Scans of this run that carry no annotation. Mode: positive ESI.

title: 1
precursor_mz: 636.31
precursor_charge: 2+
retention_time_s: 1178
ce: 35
mzs: [221.20,396.98,398.35,416.48,474.25,475.32,507.46,546.16,575.66,590.38,598.07,604.48,605.40,618.48]
intensities: [28.32,36.43,40.92,46.39,51.86,60.89,55.47,35.96,33.11,25.59,42.38,50.39,28.10,100.00]

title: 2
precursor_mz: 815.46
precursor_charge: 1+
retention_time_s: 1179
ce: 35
mzs: [575.49,593.49,635.38,754.56,755.45]
intensities: [7.39,6.12,3.94,11.67,100.00]

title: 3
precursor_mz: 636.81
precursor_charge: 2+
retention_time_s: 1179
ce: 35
mzs: [221.09,222.08,373.32,397.57,399.37,415.22,416.36,424.28,425.20,441.82,474.95,562.45,600.31,618.20]
intensities: [75.93,33.52,35.33,47.44,39.70,39.09,44.41,64.79,100.00,81.88,68.41,56.01,45.85,96.53]

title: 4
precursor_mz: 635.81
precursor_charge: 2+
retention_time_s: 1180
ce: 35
mzs: [221.18,266.09,331.42,395.34,397.22,415.20,423.23,424.18,474.32,593.67,603.32,617.15,618.24,893.65]
intensities: [70.80,15.05,15.43,19.12,100.00,53.37,48.75,17.21,35.11,15.53,45.07,17.35,34.18,11.45]

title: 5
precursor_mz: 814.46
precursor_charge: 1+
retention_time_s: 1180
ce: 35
mzs: [574.38,592.49,634.46,754.40]
intensities: [8.50,7.69,4.22,100.00]

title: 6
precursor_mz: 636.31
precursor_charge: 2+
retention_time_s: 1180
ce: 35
mzs: [220.95,222.26,229.22,348.21,368.88,398.45,416.35,423.13,425.13,507.07,544.25,604.34,618.49,774.40]
intensities: [100.00,71.48,40.26,34.81,28.71,28.76,69.92,34.55,41.53,34.47,32.45,77.05,33.28,68.70]

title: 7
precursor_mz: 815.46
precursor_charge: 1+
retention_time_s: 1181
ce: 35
mzs: [575.38,593.54,635.43,653.43,754.76,755.44]
intensities: [8.09,6.70,3.53,3.01,18.46,100.00]

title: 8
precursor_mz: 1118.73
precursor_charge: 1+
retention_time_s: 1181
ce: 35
mzs: [795.65,1086.05,1087.00,1088.58,1099.88]
intensities: [26.95,100.00,77.49,25.61,14.98]

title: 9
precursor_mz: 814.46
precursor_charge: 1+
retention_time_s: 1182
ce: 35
mzs: [574.45,592.44,634.39,754.38]
intensities: [8.68,7.12,3.17,100.00]

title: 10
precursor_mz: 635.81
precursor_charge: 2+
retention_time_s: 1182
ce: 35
mzs: [221.00,228.08,242.08,365.12,395.12,397.25,398.30,413.45,415.03,423.30,474.17,547.37,575.40,603.38]
intensities: [100.00,24.41,18.41,34.06,27.20,64.94,18.75,23.02,21.23,54.74,75.88,19.41,24.15,39.58]

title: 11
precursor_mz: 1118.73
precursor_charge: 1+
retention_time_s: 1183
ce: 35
mzs: [601.06,746.41,925.50,956.44]
intensities: [44.26,37.01,14.95,100.00]

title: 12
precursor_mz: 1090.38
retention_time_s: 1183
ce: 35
mzs: [519.72,542.54,679.79,699.06,726.72,1030.68,1046.35,1072.36]
intensities: [26.93,86.72,56.84,24.65,55.81,49.17,16.50,100.00]

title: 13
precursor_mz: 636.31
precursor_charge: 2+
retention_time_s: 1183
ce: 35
mzs: [221.04,222.10,301.11,345.12,395.16,406.44,424.25,453.23,455.81,474.08,475.36,604.70,606.44,618.41]
intensities: [27.49,23.44,36.35,17.92,16.11,18.96,24.22,20.18,20.48,100.00,44.58,63.09,16.54,43.99]

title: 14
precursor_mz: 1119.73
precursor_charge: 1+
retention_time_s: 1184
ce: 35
mzs: [796.27,871.36,1009.59,1088.60,1099.88]
intensities: [89.94,67.72,58.79,100.00,61.04]

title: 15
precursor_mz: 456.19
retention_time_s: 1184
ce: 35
mzs: [162.17,186.18,204.18,276.22,294.07,306.20,324.17,336.07,366.17,420.10,438.14]
intensities: [9.81,7.60,32.67,7.76,22.67,21.36,23.36,6.46,5.08,11.74,100.00]

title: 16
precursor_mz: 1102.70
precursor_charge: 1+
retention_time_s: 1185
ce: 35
mzs: [339.13,485.45,486.31,487.21,599.31,607.25,608.23,647.34,648.36,665.23,666.33,891.88,1044.50,1084.55]
intensities: [7.23,22.52,20.17,7.28,6.55,7.67,9.58,16.17,27.56,83.50,100.00,11.15,38.28,48.07]

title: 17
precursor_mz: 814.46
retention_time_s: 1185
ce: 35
mzs: [574.41,592.46,634.43,754.42]
intensities: [7.59,7.39,4.18,100.00]

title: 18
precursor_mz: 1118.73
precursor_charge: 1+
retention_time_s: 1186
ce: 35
mzs: [388.09,795.68,956.29,989.66,1086.37,1099.96]
intensities: [81.54,100.00,27.37,88.33,25.68,27.91]

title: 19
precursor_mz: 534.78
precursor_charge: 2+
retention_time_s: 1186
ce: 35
mzs: [253.16,267.30,286.36,295.02,453.57,486.60,499.13,517.12,518.19,525.64,594.31,728.26,736.48,801.19]
intensities: [6.13,6.02,11.67,5.52,7.41,5.20,6.46,100.00,6.70,7.95,40.87,6.79,7.82,8.48]

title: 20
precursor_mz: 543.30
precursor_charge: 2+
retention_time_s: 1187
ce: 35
mzs: [295.33,409.17,432.47,448.59,454.36,462.34,479.10,499.97,501.16,525.00,535.05,576.46,611.47,738.49]
intensities: [24.58,33.57,23.10,33.98,23.30,36.96,35.91,32.67,38.31,92.29,27.81,23.50,100.00,51.56]

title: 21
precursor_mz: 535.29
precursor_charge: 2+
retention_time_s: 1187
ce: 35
mzs: [295.06,372.52,437.30,457.11,485.94,517.14,518.23,520.24,594.51,595.29,596.41,692.14,727.93,736.90]
intensities: [14.38,32.42,21.07,19.62,15.93,70.17,88.18,27.86,17.77,100.00,15.14,16.49,15.39,38.31]

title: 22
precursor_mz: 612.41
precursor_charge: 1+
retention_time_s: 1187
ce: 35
mzs: [195.08,366.38,369.37,397.20,398.23,399.26,400.38,439.07,448.31,449.25,450.25,451.28,580.35,594.38]
intensities: [16.30,11.51,12.27,21.19,64.31,71.83,56.10,14.98,32.84,38.18,100.00,92.97,58.94,86.38]

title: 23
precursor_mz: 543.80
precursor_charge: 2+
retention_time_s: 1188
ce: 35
mzs: [295.09,362.17,380.80,427.11,453.16,499.32,511.31,525.16,534.86,563.24,576.50,594.36,595.43,610.29]
intensities: [22.42,14.23,21.08,19.60,26.49,23.16,14.88,37.01,69.63,15.87,45.61,100.00,18.07,20.10]

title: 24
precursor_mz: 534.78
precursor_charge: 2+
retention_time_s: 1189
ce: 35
mzs: [267.18,286.29,294.97,414.03,432.40,456.94,516.33,517.25,576.52,577.40,594.33,595.35,801.43,802.65]
intensities: [15.10,19.85,11.98,14.10,20.09,33.42,34.55,100.00,15.80,9.50,72.02,9.73,9.44,13.68]

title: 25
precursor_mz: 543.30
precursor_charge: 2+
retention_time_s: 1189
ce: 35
mzs: [329.11,353.00,367.41,418.87,462.38,478.88,496.99,507.59,525.06,526.31,610.38,611.48,738.10,809.40]
intensities: [20.94,27.61,21.30,20.31,29.93,40.67,43.77,24.07,71.68,47.63,31.10,100.00,85.55,35.08]

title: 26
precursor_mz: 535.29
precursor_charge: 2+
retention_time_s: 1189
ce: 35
mzs: [296.06,329.00,415.14,418.80,430.83,449.23,474.56,501.61,509.75,517.14,518.37,594.30,595.46,736.70]
intensities: [59.18,42.80,52.64,37.30,35.06,34.35,48.90,32.32,41.33,58.98,100.00,85.69,75.05,86.67]

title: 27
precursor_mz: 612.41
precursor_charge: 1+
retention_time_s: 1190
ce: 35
mzs: [197.08,397.23,398.20,399.17,400.24,438.07,439.30,448.27,449.17,450.25,451.21,452.27,580.25,594.28]
intensities: [14.95,36.33,73.63,83.11,78.81,19.60,17.22,51.46,30.08,100.00,89.70,13.60,61.38,82.96]

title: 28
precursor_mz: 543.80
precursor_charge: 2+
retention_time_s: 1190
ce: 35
mzs: [226.38,353.16,453.19,456.67,461.08,462.07,479.09,497.08,506.88,525.26,526.23,534.73,576.62,593.99]
intensities: [22.41,39.53,38.13,22.78,20.69,33.23,41.09,27.47,20.67,29.86,35.67,100.00,28.37,71.44]

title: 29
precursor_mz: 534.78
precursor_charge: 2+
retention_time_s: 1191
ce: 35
mzs: [210.20,267.03,371.00,405.31,432.50,444.10,474.29,499.04,516.19,517.09,594.39,671.49,736.40,801.60]
intensities: [17.64,11.68,13.00,15.92,12.07,10.96,11.16,12.13,26.88,100.00,50.54,11.23,28.88,23.33]

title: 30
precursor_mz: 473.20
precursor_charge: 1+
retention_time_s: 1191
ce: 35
mzs: [207.14,225.10,415.06,429.16,437.04,455.08]
intensities: [20.56,100.00,4.82,4.82,14.84,54.88]

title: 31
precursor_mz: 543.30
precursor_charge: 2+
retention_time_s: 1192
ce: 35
mzs: [244.11,329.13,372.49,375.19,392.88,410.99,479.10,497.16,498.84,507.27,514.54,525.13,682.87,739.34]
intensities: [9.11,17.00,13.81,16.42,11.52,10.91,40.62,100.00,15.58,7.43,12.48,18.87,11.81,20.48]

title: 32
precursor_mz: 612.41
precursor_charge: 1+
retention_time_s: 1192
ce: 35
mzs: [367.26,397.26,398.36,399.26,400.36,437.19,438.20,448.24,449.25,450.24,451.28,579.84,580.48,594.24]
intensities: [10.51,23.24,55.71,61.28,55.47,16.64,10.98,33.67,23.68,70.56,100.00,15.01,20.95,26.12]

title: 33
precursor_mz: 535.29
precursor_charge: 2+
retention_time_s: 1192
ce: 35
mzs: [267.25,328.90,414.77,448.59,449.23,474.52,475.18,491.29,498.96,516.97,576.51,594.34,595.33,736.62]
intensities: [33.33,42.50,81.05,72.46,36.84,32.30,45.04,35.45,35.03,93.16,34.64,79.10,83.54,100.00]

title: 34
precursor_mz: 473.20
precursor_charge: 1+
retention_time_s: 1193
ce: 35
mzs: [149.22,167.21,207.16,225.17,231.13,333.23,429.34,437.08,455.09]
intensities: [4.85,3.61,21.89,100.00,3.17,3.06,7.48,15.30,43.63]

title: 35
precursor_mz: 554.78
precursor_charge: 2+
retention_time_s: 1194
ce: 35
mzs: [407.31,469.33,473.31,530.92,536.41,538.28,542.42,577.88,631.97,634.33,668.64,676.96,691.08,702.60]
intensities: [29.91,35.82,64.70,35.86,57.71,54.98,43.26,30.03,34.57,29.86,45.34,98.78,100.00,56.45]

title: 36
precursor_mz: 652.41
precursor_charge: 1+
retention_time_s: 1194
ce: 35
mzs: [412.41,557.48,574.34,592.48,605.28,634.21]
intensities: [3.41,4.42,41.58,32.67,18.90,100.00]

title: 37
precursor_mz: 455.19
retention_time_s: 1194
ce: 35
mzs: [149.11,189.20,207.17,213.06,231.06,255.11,297.30,315.09,333.11,393.14,395.19,407.83,419.03,437.20]
intensities: [9.48,6.04,24.21,11.91,14.31,6.85,7.31,16.71,6.86,9.97,5.87,5.80,17.81,100.00]

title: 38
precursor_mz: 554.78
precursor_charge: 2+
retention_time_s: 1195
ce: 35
mzs: [493.05,533.93,534.85,536.86,538.17,542.40,543.06,575.94,632.06,633.07,682.18,691.25,703.21,734.42]
intensities: [16.13,16.41,34.01,32.89,32.37,38.60,19.13,20.92,15.06,46.73,17.40,100.00,22.62,14.49]

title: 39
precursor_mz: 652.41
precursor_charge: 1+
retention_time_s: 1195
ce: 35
mzs: [557.40,574.38,592.33,605.30,634.22]
intensities: [6.41,45.46,24.57,16.71,100.00]

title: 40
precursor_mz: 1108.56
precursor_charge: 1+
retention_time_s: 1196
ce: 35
mzs: [605.38,1048.42,1089.93,1090.54]
intensities: [4.36,28.78,5.71,100.00]

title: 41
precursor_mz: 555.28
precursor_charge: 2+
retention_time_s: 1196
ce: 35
mzs: [393.21,427.81,452.03,510.78,537.44,538.11,543.06,604.99,623.96,637.14,678.21,691.66,692.50,750.01]
intensities: [48.56,89.06,67.68,91.16,48.14,100.00,83.69,69.09,30.00,39.36,43.02,50.34,53.03,34.99]

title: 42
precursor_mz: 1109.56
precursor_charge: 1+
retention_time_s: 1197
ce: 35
mzs: [443.44,444.14,564.62,605.27,1048.32,1049.46,1051.60,1073.33,1090.53,1091.50]
intensities: [3.94,4.94,3.22,4.27,11.09,34.81,14.90,5.36,30.30,100.00]

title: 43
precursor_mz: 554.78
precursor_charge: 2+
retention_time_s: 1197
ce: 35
mzs: [472.32,524.78,532.70,536.35,538.22,542.34,545.22,548.39,576.37,632.03,632.86,691.03,702.38,703.00]
intensities: [37.30,30.74,38.04,47.90,30.69,53.66,52.39,33.37,47.49,34.55,28.91,100.00,34.35,34.74]

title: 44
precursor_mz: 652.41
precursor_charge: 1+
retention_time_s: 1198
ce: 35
mzs: [557.27,574.39,592.31,605.29,634.25]
intensities: [3.46,42.77,34.91,16.81,100.00]

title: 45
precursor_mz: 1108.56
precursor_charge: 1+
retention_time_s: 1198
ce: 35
mzs: [443.40,497.85,605.37,1048.47,1072.65,1090.50]
intensities: [3.35,3.24,4.89,26.37,3.14,100.00]

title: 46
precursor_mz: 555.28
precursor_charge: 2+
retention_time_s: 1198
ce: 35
mzs: [394.22,401.72,521.36,532.84,534.65,537.08,538.21,539.84,544.36,545.90,548.76,633.04,692.84,775.39]
intensities: [50.10,23.80,46.07,33.28,30.64,71.29,100.00,43.12,28.93,54.59,23.46,34.99,57.18,23.88]

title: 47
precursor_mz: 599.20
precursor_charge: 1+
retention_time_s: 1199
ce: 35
mzs: [461.17,479.08,485.14,514.97,527.13,545.12,563.08,580.99]
intensities: [12.96,5.04,4.62,5.60,7.51,11.90,96.29,100.00]

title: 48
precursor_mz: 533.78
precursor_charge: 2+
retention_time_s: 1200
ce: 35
mzs: [263.13,343.30,387.26,401.37,452.73,460.87,466.43,474.70,489.41,497.88,515.49,519.71,725.68,801.41]
intensities: [44.65,81.05,41.21,75.63,39.75,41.82,42.33,42.90,57.76,71.04,63.18,40.11,40.72,100.00]

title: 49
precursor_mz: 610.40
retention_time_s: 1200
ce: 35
mzs: [397.34,398.35,448.26,449.26,578.31,592.38]
intensities: [8.03,13.23,6.56,14.43,5.63,100.00]

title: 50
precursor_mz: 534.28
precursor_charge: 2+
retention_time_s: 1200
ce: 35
mzs: [207.08,353.17,368.27,372.13,459.38,467.47,481.43,488.49,516.24,517.13,525.36,594.66,726.42,801.41]
intensities: [15.19,52.69,26.95,16.03,16.70,18.23,17.19,19.31,100.00,59.18,16.89,17.24,50.88,21.24]

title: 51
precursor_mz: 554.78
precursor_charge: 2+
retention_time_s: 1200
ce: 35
mzs: [407.19,468.34,534.56,536.50,537.62,538.39,542.80,544.31,545.22,548.08,633.11,681.76,690.69,691.54]
intensities: [15.48,14.37,15.60,15.33,16.64,26.12,29.71,20.83,100.00,50.73,39.84,13.99,28.30,31.05]

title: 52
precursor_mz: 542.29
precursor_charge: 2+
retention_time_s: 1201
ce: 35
mzs: [247.17,294.83,448.42,454.71,456.56,491.92,510.42,526.46,592.44,610.45,681.29,737.11,737.88,739.01]
intensities: [17.27,8.01,14.01,3.85,6.07,26.95,19.65,10.64,6.57,52.44,5.00,80.08,100.00,3.81]

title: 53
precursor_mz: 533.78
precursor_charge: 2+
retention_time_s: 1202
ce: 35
mzs: [286.14,371.46,386.99,417.17,439.11,443.94,467.40,497.78,498.76,512.97,515.23,516.22,525.26,801.40]
intensities: [23.71,62.60,36.79,30.86,44.29,31.25,24.16,50.68,22.09,26.22,36.45,100.00,56.10,32.37]

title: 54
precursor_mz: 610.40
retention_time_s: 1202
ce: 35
mzs: [195.01,397.21,398.22,448.26,449.20,578.26,592.39]
intensities: [3.33,9.01,21.56,12.46,19.73,6.88,100.00]

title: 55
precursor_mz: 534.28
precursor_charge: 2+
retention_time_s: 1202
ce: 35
mzs: [335.14,353.04,387.36,398.37,467.37,489.37,490.40,498.87,511.32,516.14,516.83,522.09,525.54,593.98]
intensities: [29.13,61.87,22.69,23.95,32.15,46.88,28.86,27.69,22.62,100.00,69.58,36.01,27.66,24.57]

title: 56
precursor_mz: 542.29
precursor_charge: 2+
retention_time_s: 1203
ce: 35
mzs: [247.06,295.01,308.11,448.39,491.91,510.40,526.08,526.88,533.36,610.33,680.66,737.03,737.87,738.90]
intensities: [3.41,5.44,7.79,8.84,35.06,21.30,6.26,7.98,4.29,28.91,6.73,96.24,100.00,6.82]

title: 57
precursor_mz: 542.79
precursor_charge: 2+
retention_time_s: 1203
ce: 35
mzs: [247.08,294.97,308.15,325.02,448.29,457.05,492.64,524.51,533.68,592.51,610.28,611.24,737.36,738.21]
intensities: [3.56,11.94,4.24,6.29,22.19,9.17,3.64,5.58,3.10,6.86,100.00,3.85,4.16,12.96]

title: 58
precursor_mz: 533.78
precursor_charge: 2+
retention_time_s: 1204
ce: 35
mzs: [188.29,394.30,403.34,412.24,419.36,437.16,467.13,490.24,498.99,515.37,516.40,517.40,525.15,943.36]
intensities: [32.40,55.76,21.86,65.72,35.16,26.51,45.48,48.73,21.25,68.75,23.19,24.48,100.00,23.10]

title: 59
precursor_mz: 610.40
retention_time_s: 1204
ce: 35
mzs: [195.06,236.17,365.24,366.29,369.25,397.27,398.29,436.41,437.24,448.17,449.20,450.21,578.31,592.40]
intensities: [13.26,6.98,9.56,11.52,8.16,41.46,92.43,7.92,12.92,44.41,100.00,6.41,32.98,100.00]

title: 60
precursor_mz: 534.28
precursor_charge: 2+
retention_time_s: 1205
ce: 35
mzs: [295.16,335.21,387.31,457.51,472.27,485.46,515.74,516.52,517.57,576.48,593.96,594.57,802.06,836.18]
intensities: [15.50,19.07,33.40,18.55,24.40,15.89,85.40,93.85,27.93,100.00,46.02,62.84,23.97,21.51]

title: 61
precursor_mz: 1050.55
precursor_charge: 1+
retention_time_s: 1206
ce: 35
mzs: [414.27,432.36,576.33,1032.47]
intensities: [10.21,4.19,7.23,100.00]

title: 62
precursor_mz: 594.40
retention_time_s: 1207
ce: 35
mzs: [576.41,577.20]
intensities: [100.00,8.79]

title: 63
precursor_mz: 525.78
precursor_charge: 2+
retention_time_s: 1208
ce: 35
mzs: [245.66,273.21,294.94,324.91,345.75,346.36,364.59,460.52,479.18,490.61,507.79,525.88,641.16,866.54]
intensities: [53.52,45.78,25.29,17.38,49.83,26.95,29.98,33.20,45.07,60.60,100.00,34.45,41.70,35.84]

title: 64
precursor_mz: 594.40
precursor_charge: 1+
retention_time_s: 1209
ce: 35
mzs: [576.40,577.25]
intensities: [100.00,5.16]

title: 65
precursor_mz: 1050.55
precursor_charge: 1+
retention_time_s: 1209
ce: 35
mzs: [414.38,432.44,576.55,594.37,1032.44]
intensities: [13.72,7.64,4.55,3.40,100.00]

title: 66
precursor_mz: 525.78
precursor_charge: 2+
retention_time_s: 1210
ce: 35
mzs: [271.98,277.11,281.24,296.08,344.10,444.39,482.79,489.02,497.95,506.98,508.06,623.04,698.33,724.23]
intensities: [30.98,31.62,28.39,24.49,91.89,33.76,29.74,39.50,41.31,61.43,100.00,27.86,44.04,28.03]

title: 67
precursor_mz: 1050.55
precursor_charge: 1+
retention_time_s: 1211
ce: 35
mzs: [414.44,432.37,435.22,576.33,1032.49]
intensities: [4.32,14.94,5.11,7.12,100.00]

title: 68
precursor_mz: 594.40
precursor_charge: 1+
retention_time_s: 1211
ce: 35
mzs: [255.29,576.37,577.26]
intensities: [5.40,100.00,5.47]

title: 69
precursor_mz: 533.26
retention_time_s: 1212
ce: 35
mzs: [191.11,209.03,370.76,371.45,413.43,437.50,454.80,462.52,466.67,474.58,497.22,515.21,516.19,524.54]
intensities: [47.51,100.00,62.45,26.46,24.35,52.29,27.49,80.71,68.60,49.88,40.94,48.63,52.00,23.84]

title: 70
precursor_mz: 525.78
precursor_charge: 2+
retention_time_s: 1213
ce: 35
mzs: [245.12,259.11,274.22,277.39,281.13,299.15,343.64,344.31,466.08,507.42,511.44,517.12,558.75,724.38]
intensities: [26.42,20.80,16.25,13.43,23.30,25.76,38.43,100.00,22.18,15.22,14.54,14.04,24.63,19.42]

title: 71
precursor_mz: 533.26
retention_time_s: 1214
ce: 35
mzs: [189.24,191.04,209.05,315.31,370.85,402.26,455.52,466.46,480.57,489.38,497.87,515.17,516.56,524.84]
intensities: [13.29,17.04,55.47,15.49,20.65,28.17,13.53,58.30,17.03,11.17,100.00,46.34,17.52,26.32]

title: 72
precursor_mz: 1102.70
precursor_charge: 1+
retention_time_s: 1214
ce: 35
mzs: [339.08,485.22,486.26,487.29,608.29,647.45,648.41,665.27,666.24,892.47,893.49,989.47,1044.37,1084.57]
intensities: [7.80,17.92,21.96,8.72,13.94,19.95,29.03,73.29,100.00,9.12,9.13,8.12,24.33,35.03]

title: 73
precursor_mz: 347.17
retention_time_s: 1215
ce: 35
mzs: [132.14,167.17,204.82,215.10,216.04,284.41,285.38,301.13,303.17,306.07,311.18,326.30,327.25,329.23]
intensities: [25.32,19.73,43.90,18.62,75.29,17.38,16.97,39.84,30.64,16.60,36.87,27.37,23.72,100.00]

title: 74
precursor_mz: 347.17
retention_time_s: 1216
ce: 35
mzs: [167.25,185.03,216.12,265.62,273.19,279.06,305.71,306.42,311.03,311.89,319.16,326.12,329.24,331.99]
intensities: [27.22,20.76,42.55,16.10,54.69,15.93,29.54,18.97,16.35,28.37,32.15,28.93,100.00,35.69]

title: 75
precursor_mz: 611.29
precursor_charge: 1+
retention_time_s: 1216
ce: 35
mzs: [195.09,303.12,367.31,370.25,397.18,398.26,399.31,438.24,448.21,449.20,450.27,464.92,579.38,593.40]
intensities: [13.33,86.18,14.77,9.21,34.33,64.70,82.32,13.24,17.35,62.50,100.00,16.67,43.02,12.41]

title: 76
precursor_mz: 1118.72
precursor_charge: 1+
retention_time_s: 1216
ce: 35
mzs: [594.53,665.40,956.55,1097.04,1101.26]
intensities: [13.37,7.70,41.99,27.93,100.00]

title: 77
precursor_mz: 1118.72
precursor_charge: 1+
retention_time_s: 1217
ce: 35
mzs: [489.19,576.03]
intensities: [100.00,70.26]

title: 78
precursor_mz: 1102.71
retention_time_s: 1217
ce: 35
mzs: [339.18,340.35,485.30,486.23,607.27,608.47,647.20,648.19,665.25,666.28,892.19,893.27,1044.45,1084.56]
intensities: [7.40,7.51,14.11,20.04,6.71,9.01,15.82,18.37,63.38,100.00,7.17,11.65,26.76,43.90]

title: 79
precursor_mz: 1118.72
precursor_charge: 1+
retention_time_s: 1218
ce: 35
mzs: [358.38,575.34,995.10,1100.39]
intensities: [78.08,81.93,94.63,100.00]

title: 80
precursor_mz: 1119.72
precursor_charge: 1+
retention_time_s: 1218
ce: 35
mzs: [446.34,701.07,832.37,1083.53]
intensities: [51.17,37.50,37.45,100.00]

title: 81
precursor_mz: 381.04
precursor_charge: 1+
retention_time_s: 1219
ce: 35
mzs: [311.95,312.97]
intensities: [34.28,100.00]

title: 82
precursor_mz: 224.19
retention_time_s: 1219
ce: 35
mzs: [135.03,154.01,160.03,165.27,168.08,178.21,183.08,189.20,192.88,196.29,197.03,198.78,206.16,207.15]
intensities: [74.12,11.08,4.56,4.73,7.48,11.32,27.81,15.11,9.17,6.70,7.24,5.05,16.83,100.00]

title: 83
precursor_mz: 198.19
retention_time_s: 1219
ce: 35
mzs: [67.06,69.14,81.11,83.10,86.15,93.10,95.18,97.16,100.21,107.09,111.18,114.15,121.21,128.16]
intensities: [18.18,41.09,38.01,100.00,17.83,47.09,42.50,89.36,28.08,51.42,30.98,27.47,39.43,28.34]

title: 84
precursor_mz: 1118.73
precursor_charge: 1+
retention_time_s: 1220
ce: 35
mzs: [898.27]
intensities: [100.00]

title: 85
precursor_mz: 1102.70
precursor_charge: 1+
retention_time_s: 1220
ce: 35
mzs: [339.16,485.37,486.37,608.35,647.30,648.33,665.37,666.27,892.39,893.32,971.42,989.23,1044.48,1084.49]
intensities: [8.22,15.53,21.62,11.57,33.52,41.16,95.56,100.00,23.52,12.30,10.91,10.57,28.20,49.29]

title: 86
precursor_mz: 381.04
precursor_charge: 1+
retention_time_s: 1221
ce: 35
mzs: [311.97,312.95]
intensities: [34.11,100.00]

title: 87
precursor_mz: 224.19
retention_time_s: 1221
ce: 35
mzs: [120.10,135.08,161.09,168.07,178.16,183.04,187.91,188.87,196.07,197.04,206.42,207.07,208.21,208.86]
intensities: [11.45,64.26,7.75,6.88,17.48,13.32,5.33,19.86,6.63,12.02,27.54,100.00,6.71,5.96]

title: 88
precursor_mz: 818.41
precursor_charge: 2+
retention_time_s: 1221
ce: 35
mzs: [665.99,679.78,680.42,722.60,736.53,777.76,778.47,786.61,800.57,801.35,1065.53,1164.52,1165.53,1221.56]
intensities: [14.31,34.25,16.65,10.03,56.15,32.81,14.59,100.00,12.96,11.72,19.49,33.64,17.68,11.95]

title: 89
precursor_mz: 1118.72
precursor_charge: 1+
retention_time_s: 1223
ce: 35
mzs: [665.24,956.21,973.81,1013.88,1015.57]
intensities: [10.82,17.53,100.00,40.67,9.47]

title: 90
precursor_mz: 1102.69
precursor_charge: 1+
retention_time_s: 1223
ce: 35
mzs: [485.26,486.22,487.21,504.18,608.39,647.29,648.33,665.25,666.22,892.42,893.29,971.54,1044.36,1084.49]
intensities: [11.64,19.25,7.46,7.40,10.19,20.45,22.03,66.50,100.00,7.95,11.10,8.39,22.88,36.79]

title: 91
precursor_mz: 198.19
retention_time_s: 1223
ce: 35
mzs: [69.08,72.18,81.10,83.13,93.04,95.16,96.99,100.12,107.11,111.13,114.19,121.16,128.19,180.18]
intensities: [39.72,27.86,46.09,99.51,46.44,55.52,100.00,34.50,61.72,35.25,34.55,56.88,25.27,21.30]

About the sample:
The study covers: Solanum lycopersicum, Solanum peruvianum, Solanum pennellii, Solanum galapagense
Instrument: LTQ-FT (Thermo Fisher Scientific)
Sample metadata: tissue: fruit; organism: Solanum lycopersicum; cultivar: Furikoma
Project: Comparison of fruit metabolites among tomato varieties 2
